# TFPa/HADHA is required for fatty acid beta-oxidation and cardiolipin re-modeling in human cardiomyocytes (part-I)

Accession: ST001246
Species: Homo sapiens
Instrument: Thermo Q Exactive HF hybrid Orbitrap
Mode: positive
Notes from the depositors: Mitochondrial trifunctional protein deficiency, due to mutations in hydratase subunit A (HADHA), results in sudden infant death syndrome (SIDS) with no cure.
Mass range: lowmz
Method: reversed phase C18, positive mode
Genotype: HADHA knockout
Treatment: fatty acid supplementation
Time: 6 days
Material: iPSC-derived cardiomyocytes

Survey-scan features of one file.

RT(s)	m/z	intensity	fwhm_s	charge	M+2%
322	754.8365	1.9e6	5	-	-
323	762.5246	1.4e6	3	-	-
323	755.8329	1.2e6	4	-	-
323	767.4079	1.1e6	4	-	-
323	783.6368	1.0e6	3	-	-
323	304.2101	1.8e6	5	-	-
323	760.9711	1.6e6	4	-	-
323	124.9997	1.5e6	4	-	-
323	771.5745	1.1e6	5	2	-
323	731.5472	3.7e5	5	-	-
324	766.3984	1.5e6	3	-	-
325	798.6008	2.0e6	4	1	-
326	728.5496	1.0e6	3	-	-
326	197.6366	3.8e5	2	-	-
326	202.6463	1.8e6	5	-	-
326	202.6523	1.0e6	4	-	-
327	771.6091	2.4e6	6	-	-
327	202.8972	8.8e5	4	-	-
327	217.0887	8.4e5	3	-	-
327	216.0951	6.6e5	6	-	-
327	202.9029	4.8e5	3	-	-
327	744.5438	4.7e5	3	-	-
328	196.9031	1.8e6	8	-	-
328	832.5829	1.4e6	4	-	-
328	828.5742	9.4e5	3	-	-
328	772.6133	8.2e5	3	-	-
328	197.1481	7.1e5	8	-	-
328	785.0867	3.8e5	3	-	-
328	304.2074	5.4e5	3	-	-
329	814.2732	5.2e5	3	-	-
329	810.0926	3.7e5	3	-	-
329	605.5497	2.0e6	5	1	-
329	744.5885	4.7e5	4	-	-
329	757.6233	1.9e5	4	-	-
329	858.5987	1.8e5	4	-	-
329	824.6168	9.0e5	3	1	-
329	833.5858	6.5e5	5	-	-
329	812.5398	5.7e5	6	-	-
329	778.5669	4.8e5	5	-	-
330	785.5875	7.4e5	5	-	-
330	625.6235	6.2e5	3	-	-
330	782.6065	4.9e5	3	-	-
330	765.5635	1.8e5	2	-	-
331	759.5730	5.5e5	12	-	-
331	230.1399	4.1e5	2	-	-
331	546.4882	4.0e5	3	-	-
331	122.6039	3.8e5	3	-	-
331	798.6303	3.6e5	4	-	-
331	824.5536	2.9e5	6	1	-
331	207.1024	2.0e5	2	-	-
332	518.4565	1.9e6	4	1	-
332	728.6038	1.4e6	4	1	-
332	750.5878	8.3e5	6	-	-
332	574.5189	7.5e5	4	1	-
332	797.5874	7.7e5	4	2	-
332	668.6175	4.3e5	2	-	-
332	785.0863	3.5e5	4	-	-
333	191.0701	5.7e5	2	-	-
333	809.0829	5.5e5	5	-	-
333	166.0975	3.9e5	2	-	-
333	764.6168	2.5e6	4	1	13
333	816.5749	2.0e6	11	1	-
333	840.5731	1.4e6	4	-	-
333	740.5194	1.4e6	3	1	-
333	834.5981	9.4e5	5	1	-
333	577.5187	6.3e5	3	-	-
333	780.5529	4.9e5	5	-	-
333	179.6313	4.6e5	3	-	-
333	203.1504	4.5e5	5	-	-
333	748.5246	4.5e5	3	-	-
333	998.2861	3.5e5	1	1	-
333	203.1558	2.8e5	6	-	-
333	179.6358	2.6e5	5	-	-
333	203.4017	1.9e5	4	-	-
333	830.6365	3.9e5	2	-	-
334	159.0303	5.6e5	2	-	-
334	130.1613	2.7e5	9	-	-
334	682.5981	3.7e5	3	-	-
334	1000.2862	2.6e5	2	-	-
335	745.6224	1.8e6	4	1	-
335	610.1834	5.8e5	3	1	-
336	820.6208	2.5e6	6	1	-
336	829.6786	1.6e6	4	1	-
336	582.5081	5.0e5	2	1	-
336	799.6016	4.3e5	4	-	-
336	732.5533	2.7e5	4	-	-
336	564.5346	1.8e6	3	1	-
336	179.6401	8.0e5	4	-	-
336	863.6355	6.9e5	6	-	-
336	809.6519	6.7e5	12	1	-
336	179.6451	4.9e5	4	-	-
336	803.6637	4.9e5	3	-	-
336	179.8910	3.4e5	3	-	-
336	179.8957	2.3e5	3	-	-
337	192.1347	2.3e6	4	-	-
337	764.5601	1.5e6	4	1	-
337	192.1404	1.4e6	4	-	-
337	627.5339	1.3e6	4	1	-
337	192.3856	1.2e6	4	-	-
337	192.3912	6.9e5	4	-	-
337	546.5238	6.0e5	3	1	-
337	759.6380	3.0e5	4	-	-
337	777.6472	2.8e5	4	-	-
337	192.6368	2.2e5	3	-	-
337	747.5624	9.4e5	4	-	-
338	790.5321	1.7e6	5	1	-
338	855.6574	5.7e5	4	1	-
338	603.5341	4.8e5	3	-	-
338	804.6668	3.2e5	3	-	-
338	862.6317	1.1e6	6	-	-
338	186.1351	4.4e5	4	-	-
338	186.1401	3.9e5	4	-	-
338	657.5810	3.5e5	3	-	-
339	658.5402	6.6e5	4	1	-
339	214.0740	2.7e5	2	-	-
340	766.5351	1.3e6	6	-	-
340	186.1439	1.1e6	4	-	-
340	186.1492	6.4e5	4	-	-
340	186.3948	5.1e5	4	-	-
340	632.5246	3.2e5	3	-	-
340	745.6706	3.1e5	2	-	-
340	934.6364	3.1e5	2	-	-
340	186.3999	3.0e5	5	-	-
340	820.5837	1.9e5	9	-	-
340	766.5719	2.4e6	3	1	-
341	818.6007	3.4e5	2	-	-
341	413.2662	3.3e5	4	-	-
341	247.1665	2.0e5	2	-	-
341	180.1441	1.6e6	4	-	-
341	180.1492	1.0e6	4	-	-
341	767.5383	7.2e5	4	-	-
341	180.3949	6.4e5	4	-	-
341	837.6176	5.6e5	4	-	-
341	279.1524	5.3e5	4	-	-
341	180.3999	4.4e5	5	-	-
341	783.6092	3.1e5	5	-	-
341	811.6684	2.4e5	4	-	-
341	602.5172	2.3e5	4	-	-
342	537.3947	2.8e5	3	-	-
342	138.0913	2.7e5	5	-	-
342	714.5440	2.5e5	3	-	-
342	775.5716	1.9e5	4	-	-
342	816.6289	5.2e5	4	-	-
342	559.5172	5.0e5	4	-	-
342	626.6464	4.1e5	4	-	-
342	210.0583	2.7e5	3	-	-
343	166.0975	3.5e5	17	-	-
343	748.5306	6.8e5	5	-	-
343	782.6050	5.8e5	5	-	-
344	774.5396	2.5e6	8	1	-
344	638.6557	2.2e6	3	1	6
344	539.5420	1.9e6	4	-	-
344	186.6479	1.8e6	5	-	-
344	800.6157	1.6e6	6	-	-
344	771.5720	1.6e6	5	-	-
344	203.1503	1.5e6	4	2	-
344	186.6533	1.1e6	5	-	-
344	515.4128	1.1e6	6	1	-
344	188.1361	1.1e6	3	-	-
344	582.5935	8.8e5	4	-	-
344	203.1565	8.7e5	4	-	-
344	608.5247	8.4e5	7	1	-
344	186.8987	8.2e5	4	-	-
344	203.4012	7.9e5	4	-	-
344	888.6468	6.9e5	3	1	-
344	188.1414	6.7e5	3	-	-
344	750.6174	5.0e5	5	-	-
344	186.9040	5.0e5	5	-	-
344	203.4071	4.8e5	4	-	-
344	188.3871	4.6e5	3	-	-
344	540.5364	4.3e5	3	1	-
344	192.6482	3.7e5	2	-	-
344	130.1612	3.4e5	20	-	-
344	560.4708	3.2e5	2	-	-
344	611.5390	3.2e5	2	-	-
344	188.3920	3.2e5	4	-	-
344	135.0837	5.4e5	15	-	-
345	214.1012	9.0e5	7	-	-
345	801.6190	7.0e5	7	1	-
345	794.5694	5.3e5	3	1	-
346	214.0705	2.2e5	6	-	-
346	214.0325	1.8e5	3	-	-
346	824.6148	2.0e5	3	-	-
347	214.0800	7.5e5	5	-	-
347	413.2661	6.4e5	6	-	-
347	352.2483	4.6e5	10	-	-
347	756.5532	3.6e5	3	-	-
347	864.5718	7.8e5	6	1	11
347	381.2828	4.2e5	9	-	-
347	784.6210	3.8e5	5	-	-
347	187.0575	3.5e5	9	-	-
347	793.5924	2.6e5	3	-	-
347	464.3735	1.9e5	6	-	-
347	634.5404	1.9e6	4	1	11
347	860.6139	8.2e5	4	1	10
347	800.5563	7.0e5	5	1	-
347	479.3923	5.3e5	13	-	-
347	841.6411	4.4e5	4	-	-
347	639.4960	4.3e5	4	1	-
348	279.1769	2.2e5	8	-	-
348	781.5857	1.8e5	3	-	-
349	698.5099	9.1e5	3	1	-
349	732.5896	6.3e5	5	1	-
349	792.5896	4.6e5	11	-	-
349	785.6247	2.2e5	4	-	-
349	555.5447	2.1e5	4	-	-
349	720.4919	2.0e5	3	1	-
349	818.6031	9.8e5	4	1	-
349	282.2791	2.5e5	6	-	-
349	701.4093	2.0e5	2	-	-
350	325.2203	4.4e5	11	-	-
350	822.6370	2.0e6	5	1	15
350	301.1408	2.0e6	7	1	-
350	685.4355	1.6e6	3	1	9
350	639.6396	1.5e6	4	1	14
350	1126.0440	1.4e6	3	1	28
350	736.5427	1.2e6	4	1	18
350	596.5723	1.1e6	4	1	-
350	707.4911	9.7e5	3	-	-
350	847.6894	6.5e5	5	1	-
350	653.6554	5.0e5	4	1	-
350	722.5298	4.6e5	3	1	-
350	756.5826	4.6e5	5	-	-
350	124.0869	3.6e5	14	-	-
350	350.2541	3.2e5	5	-	-
350	1104.0610	2.9e5	3	1	-
350	138.1310	2.1e5	4	-	-
350	611.5845	2.0e5	2	-	-
350	187.6362	1.9e5	3	-	-
350	610.5881	1.8e5	3	-	-
350	170.1171	1.8e5	4	-	-
350	540.5349	6.3e5	3	1	-
350	188.0547	3.4e5	8	-	-
350	590.4907	2.8e5	4	-	-
350	165.8603	2.6e5	4	-	-
350	591.4944	1.8e5	3	-	-
351	746.5071	4.9e5	2	1	-
351	236.1675	7.8e5	14	-	-
351	436.3418	7.1e5	9	1	-
351	279.1410	2.6e5	4	-	-
352	792.5510	7.0e5	3	1	-
352	121.0284	2.5e5	4	-	-
352	866.6513	1.8e5	3	-	-
352	214.0322	1.8e5	9	-	-
352	550.6285	2.3e6	4	1	-
352	794.5684	1.5e6	4	1	-
352	758.6056	1.1e6	4	-	-
352	608.5249	6.7e5	3	1	-
352	175.6325	5.4e5	5	-	-
352	773.5808	3.8e5	4	-	-
352	175.6373	3.4e5	5	-	-
352	561.5246	2.7e5	4	1	-
352	175.8835	2.1e5	5	-	-
352	190.0498	2.0e5	4	-	-
352	214.1086	2.6e5	2	-	-
352	447.3467	2.3e5	10	-	-
353	214.0738	3.8e5	7	-	-
353	415.2112	1.9e5	5	-	-
353	462.2980	2.4e5	4	-	-
353	582.5088	1.9e5	2	-	-
354	732.5532	5.1e5	5	1	-
354	741.5614	4.8e5	6	-	-
354	679.5465	4.1e5	4	-	-
354	203.1504	4.0e5	4	-	-
354	734.6049	3.6e5	5	-	-
354	190.1618	2.5e5	4	-	-
354	484.2822	3.4e5	3	-	-
354	203.4016	1.8e5	5	-	-
355	188.1362	1.3e6	4	2	-
355	188.1416	8.0e5	4	-	-
355	189.9057	7.5e5	4	-	-
355	188.3870	5.9e5	4	-	-
355	611.5390	4.6e5	3	1	-
355	189.9112	4.6e5	5	-	-
355	190.1566	3.4e5	3	-	-
355	203.1563	2.5e5	4	-	-
355	740.5584	1.2e6	5	-	-
355	184.0733	9.7e5	10	-	-
355	678.5424	8.5e5	5	-	-
355	864.6473	6.9e5	9	1	-
355	732.5898	5.3e5	4	1	-
355	188.3923	3.8e5	4	-	-
355	826.6318	3.3e5	4	-	-
355	766.5739	5.4e5	5	1	-
356	781.6205	8.8e5	7	1	-
357	190.6465	2.0e6	4	-	-
357	190.6521	1.3e6	4	-	-
357	551.5507	1.3e6	4	1	-
357	800.5555	1.0e6	4	1	-
357	190.8973	8.8e5	3	-	-
357	190.9028	5.4e5	3	-	-
357	634.5402	4.4e5	4	1	-
357	139.1229	4.1e5	8	-	-
357	660.5560	3.7e5	4	-	-
357	638.6556	2.6e5	2	-	-
357	706.5651	2.6e5	4	-	-
357	194.6403	2.4e5	3	-	-
357	124.9998	2.4e5	5	-	-
357	182.1366	2.2e5	3	-	-
357	796.5220	2.2e5	3	-	-
358	774.0940	2.4e5	2	-	-
358	279.1409	2.6e5	3	-	-
359	750.5403	1.2e6	4	1	-
359	798.5907	1.1e6	3	-	-
359	807.6345	7.7e5	4	-	-
359	413.2660	6.7e5	3	-	-
359	799.6398	6.5e5	2	-	-
359	144.1746	6.1e5	29	-	-
359	129.1022	5.6e5	22	-	-
359	787.1010	5.4e5	3	-	-
359	798.0925	3.9e5	3	-	-
359	381.2828	3.9e5	6	-	-
359	202.9136	3.4e5	3	-	-
359	202.9191	2.4e5	3	-	-
359	822.1236	2.1e5	3	-	-
359	203.1646	2.1e5	2	-	-
360	868.5563	4.0e5	5	1	-
360	832.6527	3.8e5	5	-	-
360	808.6375	3.2e5	5	-	-
360	788.4814	3.2e5	6	-	-
360	879.5885	1.9e5	5	-	-
361	131.1623	2.2e6	37	-	-
361	811.0989	1.3e6	3	1	-
361	799.6020	1.2e6	4	2	-
361	789.7052	9.6e5	5	1	-
361	819.5966	6.3e5	6	-	-
361	734.6048	4.0e5	5	-	-
361	762.2605	2.2e5	5	-	-
361	230.1400	3.7e5	7	-	-
361	1193.9102	2.4e5	3	-	-
362	826.5697	5.4e5	5	1	-
362	766.5737	4.9e5	8	-	-
362	197.1563	1.8e6	5	2	-
362	197.4011	1.4e6	5	-	-
362	780.5908	9.4e5	4	1	-
362	197.4070	8.9e5	5	-	-
362	878.5835	4.1e5	5	-	-
362	789.0215	2.2e5	3	-	-
363	822.6368	2.4e6	5	-	-
363	818.5940	1.2e6	6	-	-
363	844.6073	4.7e5	6	1	-
363	638.6561	4.3e5	4	-	-
363	740.5589	3.4e5	4	-	-
363	304.2118	3.3e5	5	-	-
363	203.6544	2.3e5	6	-	-
363	551.5507	2.0e6	4	1	10
363	798.5910	1.3e6	5	-	-
363	558.5092	6.6e5	4	1	-
363	131.1623	2.1e6	13	-	-
363	447.3469	2.9e5	22	-	-
363	563.4647	2.5e5	3	-	-
363	214.9524	1.8e5	2	-	-
364	214.0800	8.9e5	3	-	-
364	213.2320	2.2e5	2	-	-
364	210.3131	2.0e5	2	-	-
364	823.6399	1.1e6	6	-	-
364	817.6421	8.0e5	6	-	-
364	826.6325	6.9e5	4	1	-
364	192.6388	3.6e5	4	-	-
364	192.6442	2.5e5	4	-	-
364	767.5764	2.2e5	6	-	-
364	741.5606	2.2e5	4	-	-
365	864.6476	1.0e6	3	1	21
365	716.5587	4.0e5	5	-	-
365	839.6339	3.6e5	4	-	-
365	629.5502	1.9e5	4	-	-
365	837.6171	6.2e5	9	-	-
365	814.5404	5.3e5	5	1	-
365	818.5627	3.8e5	4	-	-
365	214.0705	2.9e5	5	-	-
366	282.2792	2.0e5	3	-	-
366	1073.3079	1.9e5	3	1	48
366	836.6138	1.2e6	9	-	-
366	617.5135	2.6e5	4	1	-
367	160.0227	3.9e5	9	-	-
367	198.1766	2.6e5	5	-	-
367	214.1471	2.0e5	3	-	-
367	142.0039	2.0e5	3	-	-
367	655.4694	3.5e5	4	1	-
367	718.6342	2.9e5	4	-	-
368	820.6194	4.5e5	5	1	-
368	787.6674	4.0e5	7	-	-
368	323.1965	3.0e5	8	-	-
368	704.6185	2.7e5	3	1	-
368	317.1149	2.0e5	6	-	-
368	742.5358	1.6e6	4	1	13
368	662.5684	9.1e5	7	1	-
368	761.6525	9.0e5	5	1	13
368	776.6155	6.1e5	5	1	-
368	764.5178	5.0e5	3	1	-
368	837.6842	2.3e5	6	1	-
368	696.6501	2.3e5	3	1	-
368	890.6628	1.9e5	4	-	-
368	549.4881	1.9e5	7	-	-
369	371.2402	2.7e5	4	-	-
369	121.0284	2.6e5	20	-	-
369	130.1641	2.2e5	7	-	-
369	824.6521	2.1e6	5	1	16
369	589.4804	1.3e6	5	1	11
369	585.5281	6.8e5	8	-	-
